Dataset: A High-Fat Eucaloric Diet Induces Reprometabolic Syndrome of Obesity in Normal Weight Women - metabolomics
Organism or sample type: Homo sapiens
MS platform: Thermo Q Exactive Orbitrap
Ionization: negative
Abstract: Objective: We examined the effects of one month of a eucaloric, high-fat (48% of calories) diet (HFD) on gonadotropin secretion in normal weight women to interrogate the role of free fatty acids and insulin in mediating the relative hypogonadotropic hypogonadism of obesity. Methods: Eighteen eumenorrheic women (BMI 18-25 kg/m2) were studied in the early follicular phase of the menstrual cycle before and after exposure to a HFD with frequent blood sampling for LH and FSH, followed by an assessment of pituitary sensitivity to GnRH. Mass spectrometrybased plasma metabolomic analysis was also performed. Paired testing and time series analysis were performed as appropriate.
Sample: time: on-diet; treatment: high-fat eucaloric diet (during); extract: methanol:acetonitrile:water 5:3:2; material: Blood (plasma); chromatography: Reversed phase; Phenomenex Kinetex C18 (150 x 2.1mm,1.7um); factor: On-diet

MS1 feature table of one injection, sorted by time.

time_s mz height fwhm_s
95 151.062 2.3e4 9
95 881.003 2.1e4 3
95 634.994 3.0e5 4
95 620.979 2.8e5 5
95 716.998 1.4e5 4
95 731.013 6.6e4 3
95 770.970 6.5e4 4
95 784.985 6.4e4 4
95 799.001 5.6e4 4
95 562.936 4.6e4 5
95 644.939 3.7e4 5
95 726.942 2.4e4 4
95 882.962 2.3e4 2
96 567.007 2.7e5 5
96 756.955 4.9e4 5
96 712.927 3.5e4 5
96 689.970 2.8e4 6
96 590.967 2.1e4 5
96 134.046 1.9e4 2
96 582.981 9.5e4 4
96 704.941 9.3e4 4
96 664.984 7.4e4 4
96 140.970 5.8e4 6
96 800.959 4.6e4 4
96 746.987 4.3e4 2
96 814.975 3.0e4 4
96 508.965 2.8e4 4
96 772.928 2.7e4 3
96 816.934 2.0e4 4
97 524.960 2.7e5 5
97 636.953 1.5e5 5
97 650.968 1.4e5 4
97 718.956 1.0e5 5
97 322.995 7.7e4 5
97 732.972 6.0e4 4
97 734.930 5.3e4 4
97 227.101 5.0e4 7
97 458.969 4.9e4 5
97 786.944 4.2e4 5
97 556.947 3.7e4 4
97 443.960 3.6e4 5
97 126.961 3.0e4 10
97 652.968 2.6e4 2
97 638.952 2.4e4 3
97 426.961 2.1e4 3
97 500.978 1.4e5 4
97 802.920 3.0e4 2
97 624.936 2.3e4 2
98 442.957 2.7e5 5
98 418.975 2.0e5 4
98 554.949 1.9e5 4
98 568.965 1.9e5 4
98 540.934 1.5e5 3
98 510.944 1.4e5 6
98 622.937 1.1e5 4
98 322.001 9.3e4 5
98 428.977 7.3e4 5
98 608.922 7.0e4 3
98 578.931 5.4e4 7
98 457.976 5.0e4 5
98 690.926 4.9e4 5
98 598.955 4.4e4 2
98 666.942 4.4e4 3
98 442.992 4.4e4 5
98 157.011 4.1e4 16
98 480.934 3.4e4 4
98 526.957 3.4e4 6
98 525.963 3.4e4 6
98 494.950 3.2e4 6
98 510.923 3.1e4 3
98 660.912 3.1e4 2
98 492.939 2.6e4 2
98 496.965 2.2e4 4
98 592.926 2.0e4 3
98 199.069 1.7e4 6
98 360.954 3.3e5 5
98 404.959 2.9e5 4
98 100.998 2.5e5 4
98 486.962 2.3e5 4
98 472.946 1.9e5 4
98 428.941 1.2e5 4
98 346.974 1.1e5 5
98 526.918 8.9e4 4
98 360.990 8.6e4 6
98 556.908 7.6e4 3
98 652.927 6.6e4 4
98 584.939 6.2e4 4
98 638.911 5.7e4 3
98 720.914 5.5e4 3
98 496.928 5.2e4 4
98 444.951 5.0e4 4
98 90.008 4.8e4 3
98 578.911 3.6e4 3
98 516.952 3.5e4 3
98 676.909 3.4e4 3
98 99.990 2.9e4 4
98 542.932 2.8e4 4
98 109.003 2.8e4 7
98 384.972 2.6e4 2
98 412.946 2.5e4 5
98 646.897 2.4e4 2
98 346.938 1.6e5 3
98 458.931 1.5e5 4
98 332.959 8.8e4 5
98 570.924 7.7e4 3
98 502.936 6.4e4 4
98 414.925 5.2e4 3
98 414.962 5.1e4 4
98 624.895 4.7e4 3
98 594.905 3.9e4 3
98 400.946 3.8e4 3
98 706.899 3.4e4 3
98 512.940 2.6e4 5
98 548.921 2.6e4 8
98 398.931 2.6e4 3
98 640.869 1.9e4 2
99 390.943 2.8e5 4
99 336.971 2.0e5 4
99 278.987 7.0e4 6
99 434.948 4.1e4 3
99 564.895 3.0e4 2
99 496.908 2.8e4 3
99 550.879 2.1e4 1
99 580.869 2.1e4 1
99 224.978 3.6e5 5
99 444.915 9.0e4 4
99 264.971 8.7e4 4
99 512.902 5.5e4 3
99 196.983 5.4e4 4
99 124.014 3.3e4 7
99 460.927 3.3e4 3
99 610.880 3.3e4 2
99 414.905 2.3e4 2
99 596.864 2.0e4 1
99 580.890 2.0e4 2
99 278.950 3.4e5 5
99 322.956 3.1e5 4
99 210.962 3.0e5 4
99 308.940 3.0e5 3
99 376.927 2.4e5 3
99 406.917 1.4e5 2
99 420.933 1.1e5 3
99 348.932 1.0e5 3
99 362.948 9.0e4 3
99 474.905 8.6e4 3
99 332.922 8.2e4 4
99 488.920 7.6e4 3
99 182.967 7.6e4 4
99 318.943 6.9e4 4
99 460.889 6.4e4 2
99 430.935 6.2e4 3
99 430.899 5.2e4 3
99 352.946 5.1e4 3
99 542.892 5.0e4 3
99 416.920 4.7e4 3
99 446.910 4.3e4 2
99 324.954 4.2e4 3
99 498.866 4.0e4 2
99 528.876 3.9e4 3
99 462.885 3.5e4 2
99 468.876 3.3e4 2
99 572.882 3.1e4 2
99 558.866 3.1e4 2
99 498.887 3.1e4 2
99 552.838 3.1e4 2
99 482.892 2.9e4 2
99 566.853 2.8e4 2
99 408.915 2.8e4 2
99 504.895 2.7e4 2
99 330.943 2.6e4 2
99 500.882 2.4e4 2
99 384.915 2.4e4 2
99 386.930 2.3e4 2
99 512.881 2.1e4 2
99 346.917 2.0e4 2
99 262.955 2.0e4 2
99 654.885 1.9e4 3
99 198.945 1.6e4 3
100 264.935 2.6e5 4
100 294.924 2.5e5 3
100 362.912 1.6e5 4
100 392.902 1.3e5 2
100 240.952 1.1e5 3
100 334.917 1.0e5 3
100 348.896 1.0e5 3
100 378.886 1.0e5 3
100 250.955 9.2e4 4
100 324.914 8.9e4 3
100 338.930 8.3e4 3
100 254.968 7.7e4 3
100 220.965 7.4e4 6
100 432.894 5.6e4 2
100 364.907 5.6e4 3
100 446.873 5.4e4 3
100 378.924 5.3e4 3
100 248.940 4.5e4 9
100 402.904 4.3e4 4
100 484.850 4.2e4 2
100 310.938 4.1e4 3
100 514.860 4.1e4 2
100 476.863 4.1e4 2
100 490.879 3.9e4 2
100 394.899 3.5e4 2
100 544.851 3.5e4 2
100 448.869 3.4e4 2
100 296.922 3.2e4 2
100 568.811 3.1e4 2
100 380.883 3.1e4 2
100 400.889 2.8e4 3
100 422.892 2.8e4 2
100 530.834 2.6e4 2
100 454.861 2.4e4 3
100 328.933 1.8e4 2
100 340.928 1.7e4 2
100 196.946 2.5e5 4
100 418.878 6.6e4 2
100 332.901 4.7e4 4
100 416.884 3.4e4 3
100 394.860 3.4e4 2
100 434.853 3.3e4 2
100 344.907 2.7e4 2
100 500.824 2.6e4 2
100 370.899 1.8e4 3
101 280.909 2.2e5 3
101 236.939 1.3e5 4
101 218.963 1.3e5 4
101 114.979 1.1e5 4
101 310.898 9.7e4 3
101 226.936 9.2e4 3
101 364.870 8.7e4 3
101 266.929 8.3e4 3
101 350.891 8.1e4 3
101 158.969 6.4e4 4
101 388.889 4.0e4 3
101 470.834 3.8e4 2
101 282.904 3.6e4 2
101 554.796 3.4e4 2
101 432.858 3.3e4 2
101 380.844 2.9e4 2
101 462.848 2.7e4 2
101 316.927 2.6e4 4
101 143.969 2.4e4 3
101 448.832 2.1e4 2
101 100.963 2.8e5 5
101 144.953 1.8e5 3
101 252.914 1.7e5 3
101 212.921 1.3e5 3
101 76.987 1.3e5 13
101 168.951 1.2e5 5
101 320.901 1.2e5 3
101 336.875 1.2e5 3
101 296.883 1.1e5 3
101 318.885 1.1e5 4
101 334.860 1.0e5 3
101 268.888 8.7e4 3
101 266.872 7.7e4 3
101 304.927 6.7e4 4
101 404.863 6.4e4 3
101 402.847 6.3e4 3
101 386.873 5.3e4 3
101 200.889 5.2e4 3
101 229.059 5.1e4 4
101 118.929 5.0e4 3
101 420.837 4.6e4 2
101 262.904 4.5e4 3
101 486.809 4.3e4 2
101 184.925 4.3e4 3
101 352.849 4.3e4 2
101 330.891 3.7e4 3
101 348.875 3.6e4 3
101 366.866 3.5e4 2
101 416.863 3.4e4 2
101 418.821 3.2e4 2
101 350.833 2.7e4 2
101 300.859 2.5e4 2
101 129.975 2.4e4 5
101 276.920 2.4e4 2
101 346.865 2.4e4 2
101 338.874 2.3e4 2
101 114.038 2.3e4 7
101 314.917 2.2e4 3
101 260.945 2.1e4 3
101 254.912 2.0e4 2
101 250.898 1.7e5 4
101 192.957 1.1e5 7
101 264.914 4.8e4 4
101 284.886 4.7e4 3
101 290.891 3.8e4 4
101 306.865 2.7e4 2
101 252.896 2.6e4 3
101 243.075 2.2e4 3
101 146.101 2.0e4 3
102 234.924 1.7e5 7
102 216.898 6.4e4 4
102 302.912 5.6e4 6
102 222.903 5.2e4 5
102 160.948 3.3e4 4
102 294.875 3.1e4 3
102 246.929 3.0e4 6
102 340.880 2.8e4 3
102 88.987 2.5e4 5
102 179.941 2.2e4 3
102 288.875 1.9e4 2
102 118.013 1.7e4 5
102 256.919 1.0e5 7
102 229.144 9.3e4 5
102 116.958 6.5e4 6
102 232.925 5.5e4 12
102 180.939 3.8e4 4
102 324.906 2.6e4 2
102 256.891 1.4e4 2
103 130.086 2.4e4 4
103 159.102 1.7e5 2
103 206.929 8.4e4 7
103 274.917 3.3e4 5
103 240.917 1.8e4 2
104 171.102 3.4e5 4
104 145.097 3.0e5 10
104 149.060 2.4e5 2
104 200.923 1.3e5 8
104 134.046 1.2e5 2
104 87.019 1.2e5 25
104 232.059 1.1e5 2
104 123.019 1.1e5 7
104 101.034 1.0e5 26
104 150.946 1.0e5 7
104 210.913 9.9e4 7
104 172.928 7.0e4 7
104 141.029 6.7e4 7
104 235.974 6.2e4 9
104 234.976 5.9e4 8
104 166.936 4.9e4 7
104 270.935 4.4e4 7
104 221.958 4.2e4 7
104 222.872 4.0e4 9
104 257.066 3.7e4 5
104 214.939 3.6e4 5
104 278.902 3.4e4 6
104 128.045 3.1e4 8
104 131.045 2.9e4 8
104 268.912 2.7e4 4
104 162.030 2.7e4 3
104 163.952 2.6e4 5
104 272.901 2.3e4 2
104 87.027 2.0e4 4
104 175.072 1.7e4 4
104 125.034 2.8e5 7
104 111.019 2.3e5 8
104 140.045 1.7e5 7
104 129.029 1.2e5 17
104 178.066 1.2e5 1
104 100.003 9.5e4 26
104 169.086 9.5e4 2
104 245.139 9.4e4 1
104 138.030 8.1e4 8
104 143.045 8.0e4 10
104 155.045 7.6e4 7
104 315.182 6.7e4 1
104 135.019 5.6e4 10
104 96.019 4.5e4 19
104 85.039 4.1e4 7
104 170.056 4.1e4 7
104 168.041 3.9e4 7
104 153.030 3.5e4 7
104 167.045 3.3e4 3
104 165.041 3.2e4 4
104 156.040 3.0e4 7
104 180.041 2.8e4 4
104 207.942 2.7e4 5
104 219.077 2.6e4 2
104 103.002 2.6e4 6
104 139.014 2.5e4 3
104 132.029 2.4e4 8
104 157.086 3.4e5 1
104 107.024 3.3e5 5
104 225.064 2.6e5 3
104 108.019 1.8e5 10
104 243.160 1.7e5 3
104 98.035 1.3e5 6
104 287.044 1.3e5 2
104 127.112 1.1e5 1
104 119.024 9.8e4 7
104 150.030 7.3e4 7
104 541.266 7.2e4 1
104 137.046 6.7e4 5
104 84.019 5.2e4 5
104 164.071 4.9e4 4
104 94.040 4.5e4 5
104 73.039 4.4e4 16
104 309.026 4.3e4 2
104 301.060 3.8e4 1
104 117.066 3.5e4 8
104 215.129 3.5e4 3
104 66.008 3.3e4 6
104 149.035 3.3e4 5
104 176.046 3.2e4 5
104 194.057 3.1e4 4
104 155.107 3.0e4 3
104 93.027 2.8e4 7
104 114.030 2.7e4 6
